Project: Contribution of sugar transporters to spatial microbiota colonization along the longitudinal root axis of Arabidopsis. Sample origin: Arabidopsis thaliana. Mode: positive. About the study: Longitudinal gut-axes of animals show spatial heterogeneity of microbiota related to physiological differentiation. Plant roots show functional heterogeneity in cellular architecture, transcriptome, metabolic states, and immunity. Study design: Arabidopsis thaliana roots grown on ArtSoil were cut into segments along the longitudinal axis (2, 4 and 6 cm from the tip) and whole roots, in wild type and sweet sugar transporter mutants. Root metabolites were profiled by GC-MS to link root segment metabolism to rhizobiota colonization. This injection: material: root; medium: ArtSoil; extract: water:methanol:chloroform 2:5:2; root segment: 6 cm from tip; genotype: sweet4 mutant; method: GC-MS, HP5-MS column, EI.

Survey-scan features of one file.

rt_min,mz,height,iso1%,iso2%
20.74,461.0,2.1e3,44,26
20.74,417.0,1.9e3,33,24
20.74,489.1,1.9e3,49,-
20.74,341.0,1.3e4,-,-
20.74,369.1,7.3e3,-,-
20.74,505.1,5.8e3,40,15
20.74,401.0,5.3e3,-,-
20.74,265.0,3.7e3,-,-
20.74,370.1,3.3e3,-,-
20.74,402.0,2.6e3,-,-
20.74,267.9,2.5e3,-,-
20.74,399.0,2.2e3,41,-
20.74,371.1,2.1e3,-,-
20.74,403.0,2.0e3,36,-
20.74,475.1,2.0e3,48,-
20.75,279.1,2.8e3,-,-
20.85,206.1,1.9e3,-,-
20.85,204.1,1.1e4,-,-
20.85,361.2,7.6e3,34,15
20.93,204.1,7.1e3,-,-
20.93,315.1,2.9e3,-,-
20.93,169.0,5.8e3,-,-
20.94,243.1,3.8e3,29,-
20.94,196.0,3.2e3,-,-
20.94,271.1,3.1e3,30,26
20.94,361.2,1.5e4,32,16
21.00,243.0,2.2e3,-,-
21.00,271.1,1.8e3,-,-
21.01,361.1,7.4e3,36,19
21.01,312.1,2.7e3,-,-
21.05,204.1,7.2e3,-,-
21.05,169.0,5.9e3,22,-
21.05,315.1,4.4e3,31,19
21.05,299.0,6.5e3,26,17
21.05,352.1,2.5e3,39,11
21.05,241.0,2.5e3,20,-
21.10,221.1,4.4e3,-,-
21.11,295.1,2.4e3,-,-
21.12,71.1,6.1e3,-,-
21.12,83.1,6.0e3,-,-
21.12,98.0,4.3e3,-,-
21.12,143.0,3.8e3,-,-
21.12,99.0,2.9e3,-,-
21.12,231.1,2.3e3,-,-
21.12,137.0,2.0e3,-,-
21.12,288.1,1.8e3,30,19
21.12,201.2,1.3e4,16,-
21.12,341.2,9.9e3,27,-
21.12,117.0,7.4e3,-,-
21.12,129.1,7.0e3,-,-
21.12,111.1,6.7e3,-,-
21.12,357.3,6.5e3,36,-
21.12,213.1,6.4e3,22,-
21.12,97.1,6.4e3,-,-
21.12,247.1,6.2e3,28,-
21.12,145.0,5.4e3,-,-
21.12,95.1,5.3e3,-,-
21.12,85.1,5.2e3,-,-
21.12,159.0,4.2e3,18,-
21.12,70.1,3.8e3,-,-
21.12,132.0,3.8e3,-,-
21.12,139.1,3.7e3,-,-
21.12,112.1,3.4e3,-,-
21.12,109.1,3.3e3,-,-
21.12,84.0,3.2e3,-,-
21.12,113.1,3.2e3,-,-
21.12,229.1,3.1e3,-,-
21.12,325.1,2.7e3,26,-
21.12,82.1,2.6e3,-,-
21.12,157.0,2.6e3,-,-
21.12,123.1,2.5e3,-,-
21.12,497.4,2.4e3,30,17
21.12,173.0,2.2e3,-,-
21.12,266.1,2.2e3,-,-
21.12,185.1,2.2e3,-,-
21.12,172.0,2.2e3,-,-
21.12,215.0,2.1e3,-,-
21.12,170.1,1.9e3,-,-
21.12,98.1,3.5e3,-,-
21.12,246.1,2.8e3,-,-
21.19,68.0,1.9e3,-,-
21.19,129.0,1.0e4,-,-
21.19,71.1,8.5e3,-,-
21.19,145.1,7.0e3,-,-
21.19,95.1,5.9e3,-,-
21.19,67.0,3.5e3,-,-
21.19,215.1,2.8e3,-,-
21.19,154.1,2.5e3,-,-
21.19,72.0,2.0e3,-,-
21.19,230.0,1.8e3,-,-
21.20,201.1,1.5e4,19,13
21.20,341.2,1.3e4,35,14
21.20,111.1,1.1e4,-,-
21.20,357.3,1.1e4,28,11
21.20,131.0,1.0e4,-,-
21.20,83.1,9.3e3,-,-
21.20,117.0,9.2e3,15,-
21.20,213.1,8.9e3,18,-
21.20,97.1,8.3e3,-,-
21.20,247.1,7.8e3,24,-
